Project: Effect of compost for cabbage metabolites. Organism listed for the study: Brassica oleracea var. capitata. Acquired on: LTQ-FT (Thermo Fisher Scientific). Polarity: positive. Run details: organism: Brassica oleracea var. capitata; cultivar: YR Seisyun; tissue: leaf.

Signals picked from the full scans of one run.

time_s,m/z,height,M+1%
3240,363.183,1.5e4,59
3240,266.232,1.4e4,-
3240,810.437,1.2e4,84
3240,374.569,9.4e3,-
3241,999.292,9.6e3,-
3241,494.120,8.6e3,-
3243,309.997,2.7e4,-
3243,562.320,1.8e4,-
3243,1139.573,1.5e4,-
3243,818.414,1.5e4,-
3243,925.271,1.5e4,-
3243,363.174,1.2e4,-
3243,1017.500,1.2e4,-
3244,189.018,1.7e4,-
3244,584.473,1.5e4,-
3244,1219.781,1.3e4,-
3244,742.355,1.2e4,-
3244,311.995,1.2e4,-
3244,223.526,9.8e3,-
3246,724.492,1.6e4,-
3246,117.590,1.4e4,-
3246,667.606,1.3e4,-
3246,117.590,1.2e4,-
3246,1125.541,9.8e3,-
3247,377.046,1.1e4,-
3247,189.019,1.1e4,-
3249,562.328,1.9e4,-
3249,235.161,9.6e3,-
3249,610.306,8.2e3,-
3250,188.020,2.7e4,-
3250,1140.583,1.3e4,47
3253,851.253,1.5e4,-
3253,725.496,8.0e3,-
3255,726.344,3.6e4,48
3255,609.270,2.7e4,-
3255,363.187,9.3e3,-
3255,810.458,8.4e3,-
3257,1383.400,1.4e4,-
3257,1085.695,1.1e4,-
3257,1221.351,9.5e3,-
